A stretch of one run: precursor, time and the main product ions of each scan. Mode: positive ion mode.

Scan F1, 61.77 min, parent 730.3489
mz_array: [339.3375, 392.3564, 393.3250, 711.7574, 712.6943, 713.7493, 730.3446]
intensity_array: [221, 1000, 33, 72, 225, 33, 608]

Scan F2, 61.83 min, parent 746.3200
mz_array: [184.0560, 605.6757, 727.7540, 728.8353, 729.6838]
intensity_array: [499, 1000, 56, 68, 45]

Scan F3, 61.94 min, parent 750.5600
mz_array: [184.0011, 184.9585, 364.3421, 387.4031, 390.2521, 392.3895, 609.6998, 626.6470, 663.4398, 732.7081]
intensity_array: [396, 121, 174, 70, 172, 60, 79, 1000, 55, 202]

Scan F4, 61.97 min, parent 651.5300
mz_array: [259.2046, 261.2396, 363.3206, 364.3048, 365.2973, 391.3112, 392.3171, 393.3149, 405.3103, 633.7296]
intensity_array: [198, 454, 498, 448, 496, 470, 937, 1000, 468, 259]

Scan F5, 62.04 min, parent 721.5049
mz_array: [184.0065, 185.0608, 580.7108, 606.7146, 660.7374, 661.6355, 686.6305, 702.9099, 703.8623, 704.8684]
intensity_array: [1000, 117, 174, 173, 119, 202, 133, 391, 689, 199]

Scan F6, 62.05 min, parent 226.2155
mz_array: [86.1094, 100.1109, 123.1479, 141.1313, 150.1725, 166.1040, 167.1251, 184.1386, 208.1601, 209.2426]
intensity_array: [494, 276, 113, 310, 274, 647, 1000, 75, 301, 168]

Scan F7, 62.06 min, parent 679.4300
mz_array: [133.0852, 184.0729, 248.2096, 291.2316, 498.1715, 511.2415, 549.3113, 567.3533, 605.3735, 619.6509]
intensity_array: [723, 778, 314, 323, 285, 1000, 386, 404, 308, 309]

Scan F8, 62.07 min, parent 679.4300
mz_array: [567.3624, 623.3810, 661.6829, 662.6090]
intensity_array: [297, 1000, 72, 43]

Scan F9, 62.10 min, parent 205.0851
mz_array: [95.0160, 109.1190, 145.1370, 147.0124, 149.0670, 164.0655, 170.9798, 177.1081, 187.2411, 188.1213]
intensity_array: [193, 215, 269, 158, 833, 673, 86, 221, 1000, 180]

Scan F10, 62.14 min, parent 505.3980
mz_array: [151.1514, 281.0639, 283.2108, 365.4060, 379.3844, 445.4829, 469.4911, 487.5321, 488.4377, 496.7984]
intensity_array: [100, 81, 70, 76, 65, 109, 142, 1000, 262, 246]

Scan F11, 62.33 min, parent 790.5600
mz_array: [184.0981, 185.0797, 186.0379, 605.6543, 606.6040, 649.6993, 666.8264, 747.6821, 771.7960, 772.7871]
intensity_array: [986, 164, 42, 1000, 31, 52, 88, 49, 37, 68]

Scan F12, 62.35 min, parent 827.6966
mz_array: [184.0554, 184.9061, 575.4600, 686.7346, 767.6788, 768.6632, 769.5490, 809.8110]
intensity_array: [1000, 33, 50, 396, 55, 447, 33, 356]

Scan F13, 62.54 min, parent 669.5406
mz_array: [283.2363, 284.1964, 311.3181, 385.3001, 552.6824, 571.6050, 613.5858, 650.8768, 651.7203, 652.5714]
intensity_array: [405, 184, 371, 272, 654, 145, 660, 172, 1000, 306]

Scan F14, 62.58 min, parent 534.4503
mz_array: [436.5178, 449.1067, 474.3022, 476.5188, 478.5334, 498.5882, 499.5426, 515.5203, 516.5709, 517.5162]
intensity_array: [92, 67, 136, 102, 67, 84, 80, 79, 1000, 445]

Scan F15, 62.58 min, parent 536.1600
mz_array: [149.0443, 167.0548, 221.0834, 223.0629, 281.0501, 299.0606, 341.0164, 344.9753, 359.0271, 415.0351]
intensity_array: [483, 114, 110, 100, 680, 1000, 99, 144, 155, 564]

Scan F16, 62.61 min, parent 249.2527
mz_array: [118.1223, 132.1378]
intensity_array: [378, 1000]

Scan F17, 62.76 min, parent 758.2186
mz_array: [149.0444, 221.0837, 225.0423, 239.0941, 281.0503, 299.0608, 341.0166, 355.0690, 359.0274, 415.0353]
intensity_array: [663, 416, 313, 229, 692, 1000, 443, 458, 727, 543]

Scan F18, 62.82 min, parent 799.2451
mz_array: [184.0430, 547.4966, 659.6644, 739.7430, 740.6768, 741.6370, 742.7806, 757.6177, 781.8282, 782.8511]
intensity_array: [792, 174, 575, 206, 549, 1000, 199, 426, 475, 552]

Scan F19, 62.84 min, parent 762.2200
mz_array: [149.0444, 184.0728, 185.0764, 281.0503, 283.0476, 299.0606, 300.0614, 301.0577, 361.0247, 417.0332]
intensity_array: [252, 1000, 112, 99, 140, 156, 110, 209, 171, 125]

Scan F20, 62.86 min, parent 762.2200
mz_array: [184.0238, 281.0250, 282.0314, 283.0103, 431.1085, 432.1060, 433.1058, 505.1288, 506.1541, 507.1395]
intensity_array: [483, 591, 564, 1000, 536, 300, 297, 813, 560, 943]

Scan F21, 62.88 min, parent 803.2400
mz_array: [184.0359, 185.0783, 662.7979, 679.6722, 743.7902, 744.7223, 759.6995, 760.7241, 784.7793, 785.8486]
intensity_array: [1000, 121, 41, 48, 71, 63, 141, 110, 411, 280]

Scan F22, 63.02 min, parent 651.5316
mz_array: [191.0857, 205.1274, 261.1939, 307.2241, 363.2826, 405.3202, 593.6684, 632.6940, 633.6846, 634.6425]
intensity_array: [178, 374, 924, 165, 554, 1000, 503, 163, 250, 532]

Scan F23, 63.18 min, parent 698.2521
mz_array: [149.0446, 167.0550, 221.0839, 225.0424, 239.0944, 281.0504, 295.1025, 299.0610, 355.0691, 369.1209]
intensity_array: [610, 154, 1000, 815, 565, 342, 432, 468, 114, 192]

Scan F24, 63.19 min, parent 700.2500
mz_array: [149.0445, 221.0838, 222.0842, 223.0804, 225.0424, 227.0385, 239.0943, 281.0503, 295.1024, 299.0609]
intensity_array: [786, 1000, 246, 313, 799, 265, 543, 269, 292, 356]

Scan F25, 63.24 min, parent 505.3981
mz_array: [151.0951, 165.0396, 283.2079, 407.3942, 445.5019, 447.4377, 469.4619, 487.5200, 488.5468, 496.8198]
intensity_array: [110, 96, 85, 112, 113, 133, 94, 1000, 202, 94]

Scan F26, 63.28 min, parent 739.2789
mz_array: [608.6965, 614.7351, 641.7399, 679.6598, 680.6971, 681.7485, 683.6302, 704.7332, 721.0243, 721.8466]
intensity_array: [1000, 130, 203, 191, 160, 142, 164, 211, 317, 911]

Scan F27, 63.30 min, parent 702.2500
mz_array: [149.0445, 151.0413, 221.0838, 222.0843, 223.0805, 225.0425, 227.0388, 239.0943, 241.0911, 301.0584]
intensity_array: [921, 467, 1000, 458, 897, 780, 774, 538, 445, 509]

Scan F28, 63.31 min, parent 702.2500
mz_array: [221.0729, 222.0957, 223.0878, 295.1328, 297.1360, 371.1588, 372.1418, 373.1619, 683.6166, 685.1141]
intensity_array: [322, 226, 338, 238, 452, 482, 245, 254, 212, 1000]

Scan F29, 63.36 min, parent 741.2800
mz_array: [468.4850, 609.8075, 643.6585, 680.8458, 681.6387, 682.7009, 697.7488, 722.8417, 723.7655, 724.6855]
intensity_array: [154, 672, 151, 148, 230, 254, 232, 450, 1000, 155]

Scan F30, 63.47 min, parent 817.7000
mz_array: [184.0417, 185.0668, 186.0470, 799.7770, 800.8204]
intensity_array: [1000, 234, 64, 329, 31]

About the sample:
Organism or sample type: Homo sapiens
Acquired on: LTQ Orbitrap Velos
Study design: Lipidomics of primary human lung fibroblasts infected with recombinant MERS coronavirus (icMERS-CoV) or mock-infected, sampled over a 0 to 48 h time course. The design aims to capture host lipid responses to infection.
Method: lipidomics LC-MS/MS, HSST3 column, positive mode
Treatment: icMERS-CoV infection
Time: 0 h
Material: primary lung fibroblasts
Data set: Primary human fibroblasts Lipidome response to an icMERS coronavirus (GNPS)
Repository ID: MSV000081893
